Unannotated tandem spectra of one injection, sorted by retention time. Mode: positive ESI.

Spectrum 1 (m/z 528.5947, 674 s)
{"peaks": [[231.046, 5], [235.155, 5], [255.081, 5], [272.133, 6], [273.172, 11], [279.194, 7], [293.062, 5], [319.183, 9], [335.143, 5], [377.226, 11], [472.197, 5], [483.258, 5], [493.288, 10], [494.315, 8], [509.292, 21], [510.321, 100], [511.281, 69], [512.274, 28]]}

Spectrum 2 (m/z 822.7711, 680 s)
{"peaks": [[336.390, 2], [460.290, 8], [461.327, 3], [476.332, 5], [478.311, 100], [479.302, 32], [508.169, 2], [650.399, 2], [708.336, 2], [735.473, 4], [786.403, 3], [792.251, 5], [793.322, 4], [802.493, 11], [803.472, 5], [804.499, 39], [805.495, 26], [820.541, 2]]}

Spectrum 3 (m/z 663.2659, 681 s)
{"peaks": [[333.218, 26], [335.195, 77], [336.267, 13], [349.154, 14], [351.212, 100], [352.215, 13], [353.181, 9], [447.280, 12], [481.200, 17], [543.331, 18], [607.283, 11], [625.320, 9], [643.300, 65], [644.294, 36], [645.343, 60], [646.299, 31], [647.337, 11], [661.392, 35]]}

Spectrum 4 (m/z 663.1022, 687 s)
{"peaks": [[321.217, 10], [333.180, 14], [335.211, 52], [336.142, 54], [337.165, 17], [349.160, 15], [351.215, 56], [352.200, 11], [367.146, 11], [449.224, 43], [450.215, 14], [549.243, 100], [550.243, 45], [551.276, 15], [643.351, 62], [644.328, 34], [645.324, 34], [661.377, 61]]}

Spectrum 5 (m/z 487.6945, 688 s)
{"peaks": [[195.045, 6], [207.175, 4], [211.053, 100], [279.141, 5], [301.104, 4], [305.149, 28], [306.199, 6], [307.203, 4], [317.177, 48], [318.196, 3], [335.189, 13], [425.351, 4], [443.453, 4], [453.349, 10], [468.347, 16], [469.257, 94], [470.249, 35], [471.271, 22]]}

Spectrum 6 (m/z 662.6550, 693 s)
{"peaks": [[218.107, 8], [236.088, 2], [333.134, 4], [335.237, 7], [336.133, 54], [337.155, 18], [338.164, 4], [351.131, 7], [354.231, 5], [449.227, 22], [450.213, 13], [549.232, 100], [550.241, 31], [551.226, 5], [643.350, 7], [644.316, 3], [645.355, 7], [646.391, 3]]}

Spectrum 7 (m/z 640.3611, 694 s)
{"peaks": [[196.150, 100], [197.136, 20], [214.094, 68], [268.199, 6], [293.163, 7], [295.269, 11], [314.169, 10], [427.205, 44], [428.220, 6], [445.180, 8], [512.774, 6], [527.261, 45], [528.182, 14], [612.241, 21], [620.346, 33], [621.266, 26], [622.368, 21], [623.304, 15]]}

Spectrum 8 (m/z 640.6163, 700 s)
{"peaks": [[196.111, 93], [214.124, 39], [277.251, 18], [293.222, 62], [295.190, 28], [384.289, 17], [427.142, 24], [527.260, 38], [597.126, 23], [603.376, 21], [604.268, 22], [605.405, 24], [612.407, 21], [620.904, 19], [621.365, 100], [622.369, 100], [623.326, 73], [624.277, 40]]}

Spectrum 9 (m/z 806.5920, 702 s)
{"peaks": [[266.124, 8], [284.116, 3], [384.152, 50], [385.156, 14], [386.162, 4], [402.257, 4], [403.203, 2], [545.183, 27], [546.226, 16], [547.183, 3], [645.229, 100], [646.222, 54], [647.221, 13], [786.278, 4]]}

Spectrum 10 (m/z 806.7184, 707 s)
{"peaks": [[266.051, 4], [384.150, 48], [385.138, 17], [386.159, 5], [402.190, 3], [478.300, 3], [479.315, 3], [545.178, 24], [546.239, 13], [547.125, 2], [563.206, 2], [645.224, 100], [646.208, 58], [647.247, 16], [786.376, 2], [787.395, 3], [788.398, 2]]}

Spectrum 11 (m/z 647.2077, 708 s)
{"peaks": [[317.218, 7], [333.197, 23], [334.274, 6], [335.221, 54], [336.191, 8], [337.164, 9], [351.188, 33], [352.118, 7], [353.170, 6], [369.201, 5], [475.270, 5], [491.238, 8], [547.337, 6], [627.329, 29], [629.382, 100], [630.355, 39], [631.389, 14], [645.378, 6]]}

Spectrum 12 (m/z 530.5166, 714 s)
{"peaks": [[255.153, 6], [281.240, 11], [295.189, 20], [297.267, 6], [305.188, 12], [314.169, 11], [323.216, 33], [324.183, 9], [448.212, 7], [462.193, 100], [463.212, 28], [469.265, 5], [470.283, 5], [495.275, 8], [511.315, 7], [512.246, 82], [513.239, 53], [514.208, 16]]}

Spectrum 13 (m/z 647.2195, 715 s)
{"peaks": [[307.144, 7], [317.172, 10], [333.196, 25], [334.226, 7], [335.198, 100], [336.202, 11], [337.168, 8], [349.244, 6], [351.174, 31], [352.205, 6], [369.212, 8], [491.355, 8], [627.353, 23], [628.334, 10], [629.349, 66], [630.350, 25], [631.350, 7], [645.349, 7]]}

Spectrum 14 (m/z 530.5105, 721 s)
{"peaks": [[255.218, 9], [281.217, 10], [295.245, 6], [305.182, 13], [323.240, 22], [324.180, 8], [335.206, 5], [400.242, 5], [423.012, 5], [462.212, 66], [463.210, 14], [494.273, 8], [495.323, 17], [496.207, 6], [511.241, 18], [512.227, 100], [513.232, 55], [514.303, 16]]}

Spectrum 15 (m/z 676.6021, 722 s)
{"peaks": [[218.103, 6], [232.085, 4], [236.116, 3], [336.183, 55], [337.169, 13], [350.155, 28], [351.201, 8], [354.177, 8], [368.131, 4], [449.215, 9], [450.257, 5], [463.270, 25], [464.258, 6], [549.262, 40], [550.257, 13], [563.247, 100], [564.255, 27], [565.269, 5]]}

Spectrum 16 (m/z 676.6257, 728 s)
{"peaks": [[218.100, 7], [232.123, 12], [236.142, 10], [336.160, 66], [337.178, 7], [350.139, 41], [351.202, 10], [354.059, 7], [449.188, 17], [463.228, 20], [549.231, 49], [550.225, 9], [563.228, 100], [564.218, 33], [629.292, 11], [657.387, 9], [658.388, 10], [659.278, 15]]}

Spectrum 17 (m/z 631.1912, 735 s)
{"peaks": [[195.096, 2], [317.244, 18], [318.252, 5], [319.231, 11], [333.196, 6], [335.202, 37], [336.217, 6], [351.230, 15], [352.202, 3], [353.208, 17], [354.144, 2], [431.318, 2], [611.383, 47], [612.392, 22], [613.352, 100], [614.333, 36], [615.374, 10], [629.435, 5]]}

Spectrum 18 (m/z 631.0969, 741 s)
{"peaks": [[317.198, 17], [318.179, 4], [319.212, 14], [333.188, 9], [334.180, 3], [335.204, 37], [336.272, 5], [337.207, 4], [351.182, 22], [352.151, 4], [353.257, 21], [354.208, 4], [611.359, 30], [612.374, 16], [613.383, 100], [614.352, 43], [615.400, 8], [629.270, 3]]}

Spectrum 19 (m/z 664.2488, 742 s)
{"peaks": [[333.183, 16], [334.125, 100], [335.132, 59], [336.182, 13], [337.141, 10], [349.243, 21], [351.102, 15], [353.204, 12], [367.193, 18], [368.206, 13], [551.315, 14], [607.336, 13], [644.210, 18], [644.456, 11], [645.339, 48], [646.339, 33], [647.380, 28], [662.295, 12]]}

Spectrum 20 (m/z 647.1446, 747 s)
{"peaks": [[317.221, 8], [318.172, 3], [333.178, 16], [334.193, 5], [335.187, 100], [336.212, 21], [337.225, 5], [349.160, 7], [351.162, 17], [365.149, 7], [367.198, 6], [369.184, 4], [627.332, 18], [628.301, 7], [629.373, 26], [630.318, 9], [631.357, 5], [645.380, 7]]}

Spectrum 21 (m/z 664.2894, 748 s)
{"peaks": [[335.213, 49], [337.189, 16], [349.216, 15], [351.195, 39], [353.172, 30], [367.177, 66], [368.243, 21], [369.176, 21], [551.260, 46], [552.224, 16], [607.299, 32], [629.356, 27], [644.320, 45], [645.323, 100], [646.355, 53], [647.315, 54], [659.338, 71], [662.324, 46]]}

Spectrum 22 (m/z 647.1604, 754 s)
{"peaks": [[317.202, 8], [319.188, 9], [333.187, 24], [334.211, 8], [335.207, 100], [336.163, 14], [337.258, 5], [349.217, 22], [351.202, 32], [367.133, 5], [369.267, 5], [447.339, 11], [627.332, 60], [628.324, 18], [629.340, 43], [630.361, 25], [631.347, 12], [645.360, 27]]}

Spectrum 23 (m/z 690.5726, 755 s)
{"peaks": [[232.188, 11], [336.168, 34], [337.199, 9], [350.189, 84], [351.172, 16], [354.154, 8], [368.186, 10], [463.216, 29], [464.183, 7], [477.285, 17], [478.226, 5], [563.267, 100], [564.280, 39], [565.255, 7], [577.265, 64], [578.252, 25], [579.283, 7], [672.389, 7]]}

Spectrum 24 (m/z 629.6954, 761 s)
{"peaks": [[317.204, 32], [318.226, 7], [319.182, 10], [333.204, 14], [334.245, 3], [335.180, 54], [336.226, 9], [349.099, 5], [350.135, 5], [351.185, 18], [353.212, 18], [458.288, 4], [593.354, 4], [595.283, 4], [610.369, 18], [611.379, 38], [612.391, 19], [613.323, 100]]}

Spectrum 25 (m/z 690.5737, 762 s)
{"peaks": [[335.169, 18], [336.117, 26], [350.138, 74], [351.114, 23], [463.181, 33], [503.179, 27], [547.329, 19], [563.259, 100], [564.272, 49], [577.237, 61], [660.438, 88], [661.444, 46], [671.367, 43], [672.021, 18], [672.336, 40], [673.375, 55], [674.432, 33], [688.502, 18]]}

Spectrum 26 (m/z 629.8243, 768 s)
{"peaks": [[317.185, 47], [318.189, 8], [319.188, 14], [333.184, 31], [334.213, 10], [335.219, 84], [336.173, 9], [337.236, 9], [349.142, 7], [351.203, 38], [352.276, 6], [353.265, 18], [489.278, 9], [609.344, 7], [610.296, 16], [611.356, 100], [612.337, 37], [613.374, 89]]}

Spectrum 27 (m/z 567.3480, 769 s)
{"peaks": [[179.051, 36], [248.987, 14], [271.067, 79], [289.117, 17], [319.190, 27], [333.253, 16], [335.166, 100], [337.226, 44], [379.237, 23], [420.234, 17], [421.267, 17], [481.167, 15], [482.165, 17], [483.238, 15], [548.418, 37], [549.242, 35], [550.372, 35], [551.317, 44]]}

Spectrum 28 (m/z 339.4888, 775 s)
{"peaks": [[139.165, 4], [153.084, 5], [163.148, 5], [171.151, 4], [185.169, 4], [199.075, 5], [209.202, 5], [213.160, 7], [223.172, 4], [227.177, 7], [237.245, 4], [241.122, 7], [255.257, 7], [269.242, 7], [303.290, 33], [304.366, 4], [321.293, 100], [322.340, 12]]}

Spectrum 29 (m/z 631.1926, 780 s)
{"peaks": [[317.176, 14], [318.233, 5], [319.225, 7], [333.239, 12], [335.196, 76], [336.177, 12], [351.220, 8], [353.236, 7], [489.289, 8], [490.274, 4], [529.328, 3], [595.327, 5], [611.340, 10], [612.407, 5], [613.380, 100], [614.354, 39], [615.369, 18], [629.347, 8]]}

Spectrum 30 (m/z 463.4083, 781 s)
{"peaks": [[169.120, 6], [181.103, 8], [194.072, 7], [279.220, 6], [320.287, 12], [321.161, 6], [323.008, 16], [333.136, 8], [337.272, 7], [355.204, 100], [356.219, 26], [415.209, 6], [432.322, 7], [444.321, 13], [445.295, 34], [446.209, 19], [446.992, 11], [447.326, 7]]}

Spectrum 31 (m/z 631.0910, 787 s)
{"peaks": [[317.196, 58], [318.171, 10], [319.224, 16], [333.223, 42], [334.176, 11], [335.195, 100], [336.211, 21], [349.173, 73], [350.145, 18], [351.214, 24], [353.202, 14], [489.269, 13], [595.374, 10], [611.352, 60], [612.401, 25], [613.361, 94], [614.391, 37], [615.362, 12]]}

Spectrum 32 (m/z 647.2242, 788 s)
{"peaks": [[319.176, 12], [333.190, 23], [335.199, 81], [336.171, 20], [337.239, 17], [349.164, 17], [351.188, 45], [353.221, 16], [365.180, 21], [367.207, 29], [447.312, 96], [448.309, 27], [491.264, 10], [627.323, 29], [628.344, 10], [629.339, 100], [630.411, 37], [631.416, 14]]}

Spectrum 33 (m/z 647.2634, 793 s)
{"peaks": [[333.226, 15], [335.182, 100], [336.234, 23], [337.213, 8], [349.169, 16], [351.195, 23], [365.170, 9], [367.213, 12], [447.278, 47], [448.325, 9], [471.184, 12], [491.328, 9], [534.202, 9], [627.325, 22], [628.366, 14], [629.339, 54], [630.352, 28], [645.353, 19]]}

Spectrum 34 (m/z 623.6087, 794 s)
{"peaks": [[493.201, 17], [494.171, 6], [511.182, 100], [512.156, 34], [513.168, 3]]}

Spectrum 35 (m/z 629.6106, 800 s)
{"peaks": [[317.156, 27], [319.239, 20], [331.166, 6], [333.161, 19], [334.208, 7], [335.204, 100], [336.179, 10], [337.202, 9], [349.240, 18], [351.208, 16], [353.212, 10], [457.293, 6], [595.264, 7], [595.474, 5], [610.418, 20], [611.325, 38], [612.351, 12], [613.352, 8]]}

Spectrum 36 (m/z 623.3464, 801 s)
{"peaks": [[293.231, 12], [295.253, 16], [311.232, 13], [365.093, 10], [367.130, 10], [451.235, 15], [477.295, 14], [493.190, 100], [494.188, 34], [511.203, 97], [512.219, 22], [551.226, 11], [587.164, 11], [603.334, 30], [604.255, 24], [605.349, 39], [606.390, 58], [621.355, 29]]}

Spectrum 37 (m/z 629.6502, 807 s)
{"peaks": [[317.196, 37], [319.178, 25], [333.178, 56], [334.216, 13], [335.174, 100], [336.168, 12], [337.156, 10], [349.164, 14], [351.174, 29], [353.207, 11], [431.272, 11], [573.419, 73], [574.338, 26], [595.331, 15], [610.384, 18], [611.338, 73], [612.298, 21], [613.335, 17]]}

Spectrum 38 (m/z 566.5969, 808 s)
{"peaks": [[254.089, 3], [341.295, 61], [342.294, 16], [343.365, 3], [359.271, 5], [385.768, 5], [386.261, 4], [387.227, 100], [387.738, 36], [388.214, 36], [388.693, 23], [389.210, 7], [415.186, 5], [489.176, 2], [491.204, 3], [507.260, 4], [509.203, 4]]}

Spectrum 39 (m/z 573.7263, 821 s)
{"peaks": [[277.212, 46], [278.161, 10], [279.219, 11], [293.264, 9], [295.215, 74], [296.211, 16], [371.338, 19], [373.350, 14], [389.352, 11], [461.276, 9], [475.333, 10], [519.461, 14], [537.375, 19], [538.411, 11], [539.480, 12], [555.363, 100], [556.393, 36], [557.396, 50]]}

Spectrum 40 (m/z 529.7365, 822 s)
{"peaks": [[194.149, 95], [270.317, 29], [281.209, 24], [296.171, 26], [358.267, 24], [448.192, 26], [449.176, 40], [473.206, 24], [477.274, 42], [485.170, 34], [493.271, 26], [495.481, 22], [510.197, 56], [510.497, 22], [511.296, 100], [512.255, 62], [513.311, 42], [522.263, 24]]}

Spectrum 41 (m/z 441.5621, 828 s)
{"peaks": [[173.129, 9], [189.141, 11], [195.165, 10], [215.113, 12], [231.079, 8], [273.227, 12], [287.120, 10], [299.008, 12], [301.180, 10], [315.109, 12], [345.180, 15], [369.290, 9], [371.133, 13], [396.213, 9], [422.271, 19], [423.266, 53], [424.337, 100], [425.282, 30]]}

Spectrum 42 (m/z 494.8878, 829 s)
{"peaks": [[242.285, 17], [268.314, 7], [269.253, 4], [270.338, 100], [271.269, 21], [272.241, 3], [298.306, 11], [299.365, 3], [300.348, 3], [381.134, 3], [397.204, 3], [413.262, 5], [449.284, 4], [457.303, 2], [461.215, 3], [477.092, 3], [478.323, 5], [479.206, 2]]}

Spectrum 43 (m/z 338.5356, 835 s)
{"peaks": [[106.132, 7], [133.111, 2], [134.104, 100], [135.105, 10], [226.093, 7], [250.911, 3], [252.059, 3], [266.212, 32], [267.176, 59], [268.184, 18], [281.258, 3], [282.198, 6], [283.191, 3], [321.263, 3], [332.091, 2]]}

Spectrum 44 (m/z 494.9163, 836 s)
{"peaks": [[242.253, 21], [255.064, 11], [270.268, 100], [271.210, 16], [283.142, 8], [293.185, 8], [353.252, 10], [413.310, 12], [437.273, 8], [439.071, 7], [449.318, 7], [475.288, 6], [476.191, 6], [476.417, 6], [477.323, 29], [478.292, 15], [479.302, 12], [493.232, 13]]}

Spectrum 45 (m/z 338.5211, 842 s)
{"peaks": [[100.138, 9], [106.090, 10], [134.124, 100], [135.179, 10], [142.079, 17], [156.172, 9], [185.008, 12], [210.124, 8], [224.962, 11], [256.198, 10], [266.210, 36], [267.153, 59], [268.268, 20], [280.294, 8], [282.242, 14], [303.353, 9], [319.217, 24], [320.204, 9]]}

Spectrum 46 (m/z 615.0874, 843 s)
{"peaks": [[301.173, 4], [317.174, 37], [318.183, 7], [319.229, 36], [320.210, 6], [321.229, 6], [331.170, 5], [333.188, 15], [335.180, 83], [336.142, 15], [475.262, 4], [515.230, 3], [595.387, 14], [596.403, 5], [597.359, 100], [598.380, 41], [599.357, 7], [613.363, 20]]}

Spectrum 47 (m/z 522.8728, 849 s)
{"peaks": [[168.022, 2], [240.966, 14], [255.053, 2], [268.305, 9], [270.330, 67], [271.314, 25], [284.210, 2], [296.291, 3], [298.366, 100], [299.327, 11], [300.054, 3], [450.303, 2], [506.380, 5], [507.134, 5]]}

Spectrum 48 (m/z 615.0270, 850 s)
{"peaks": [[195.061, 7], [317.209, 36], [318.175, 3], [319.223, 19], [320.197, 3], [333.156, 19], [334.199, 7], [335.217, 100], [336.201, 20], [337.185, 17], [515.241, 3], [579.378, 4], [581.297, 3], [595.330, 11], [597.385, 100], [598.365, 39], [599.290, 7], [613.311, 20]]}

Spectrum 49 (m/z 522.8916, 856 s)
{"peaks": [[255.189, 6], [270.318, 100], [271.316, 14], [296.280, 6], [298.374, 94], [323.135, 4], [333.180, 5], [348.868, 5], [388.210, 7], [407.295, 5], [419.279, 8], [450.317, 6], [477.211, 4], [477.382, 5], [485.366, 4], [505.261, 6], [506.288, 4], [507.297, 11]]}

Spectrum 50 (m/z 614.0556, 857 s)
{"peaks": [[301.202, 6], [317.201, 38], [318.218, 6], [319.211, 26], [320.144, 8], [333.213, 17], [335.195, 100], [336.177, 12], [337.230, 15], [355.041, 8], [356.042, 6], [356.967, 8], [594.389, 46], [595.381, 29], [596.339, 10], [597.299, 18], [598.299, 6], [611.362, 5]]}

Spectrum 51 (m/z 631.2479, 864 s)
{"peaks": [[207.098, 25], [317.173, 12], [319.211, 27], [333.134, 29], [335.198, 75], [336.181, 13], [337.183, 11], [349.171, 14], [351.225, 23], [429.334, 11], [475.292, 100], [476.310, 25], [593.379, 20], [594.309, 9], [613.396, 28], [614.391, 19], [615.311, 11], [629.344, 27]]}

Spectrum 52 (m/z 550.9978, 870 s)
{"peaks": [[296.301, 3], [298.371, 100], [299.296, 18], [461.324, 6], [491.316, 3], [532.366, 2], [533.111, 2], [549.444, 3]]}

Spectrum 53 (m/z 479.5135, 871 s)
{"peaks": [[197.097, 100], [239.165, 11], [321.291, 10], [365.326, 9], [369.170, 23], [405.297, 31], [415.309, 8], [429.318, 8], [431.366, 10], [433.025, 9], [437.165, 9], [443.371, 16], [451.314, 10], [460.394, 48], [461.300, 33], [462.362, 35], [463.245, 15], [469.679, 9]]}

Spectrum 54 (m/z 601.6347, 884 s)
{"peaks": [[301.150, 8], [317.177, 8], [319.213, 13], [320.276, 10], [321.213, 12], [415.235, 15], [475.272, 8], [483.345, 17], [544.293, 8], [557.309, 9], [565.246, 9], [581.399, 92], [582.371, 100], [583.366, 40], [584.287, 17], [585.381, 16], [597.303, 11], [599.367, 28]]}

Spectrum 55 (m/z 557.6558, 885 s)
{"peaks": [[221.078, 20], [277.192, 37], [371.135, 51], [372.121, 32], [415.223, 21], [429.241, 28], [431.245, 62], [501.290, 24], [505.376, 24], [513.292, 21], [521.142, 23], [521.368, 24], [523.330, 85], [538.443, 28], [539.289, 100], [540.341, 54], [541.349, 57], [555.456, 26]]}

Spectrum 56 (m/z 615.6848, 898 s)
{"peaks": [[317.162, 10], [318.162, 5], [331.190, 8], [332.128, 4], [333.149, 10], [334.126, 5], [335.179, 100], [336.164, 15], [337.220, 7], [386.085, 3], [405.177, 3], [415.225, 6], [573.082, 4], [596.332, 7], [597.354, 37], [598.322, 16], [599.413, 14], [613.516, 4]]}

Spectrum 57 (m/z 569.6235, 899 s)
{"peaks": [[213.026, 3], [255.152, 26], [256.148, 2], [271.082, 13], [291.232, 3], [311.208, 2], [313.147, 100], [314.195, 17], [371.166, 2], [495.312, 3], [497.275, 2], [550.416, 4], [551.428, 3], [567.811, 2]]}

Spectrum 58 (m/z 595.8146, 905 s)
{"peaks": [[213.108, 3], [255.136, 25], [256.165, 4], [271.127, 16], [272.194, 4], [313.161, 100], [314.178, 14], [315.207, 6], [317.183, 10], [319.185, 15], [355.172, 3], [485.394, 2], [537.280, 3], [577.304, 3], [578.392, 4], [593.435, 6]]}

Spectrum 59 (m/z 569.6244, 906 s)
{"peaks": [[255.147, 17], [271.145, 19], [284.348, 6], [291.154, 9], [301.259, 6], [312.287, 9], [313.153, 100], [314.229, 8], [315.231, 9], [317.215, 9], [371.179, 37], [525.251, 6], [535.283, 23], [550.276, 8], [551.379, 11], [552.348, 6], [553.285, 20], [567.436, 10]]}

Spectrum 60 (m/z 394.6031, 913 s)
{"peaks": [[134.117, 100], [135.106, 9], [210.229, 3], [252.203, 6], [282.188, 4], [322.267, 38], [323.258, 63], [324.207, 8]]}

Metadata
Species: Fungi
Acquired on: amaZon X
Preparation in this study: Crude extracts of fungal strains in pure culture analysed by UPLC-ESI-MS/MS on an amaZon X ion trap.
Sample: material: crude extract of pure fungal culture; setting: root endosphere isolate; method: UPLC-ESI-MS/MS, amaZon X
Project: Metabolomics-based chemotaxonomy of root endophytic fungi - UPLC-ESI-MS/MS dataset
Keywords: Endophytes, Fungi
Repository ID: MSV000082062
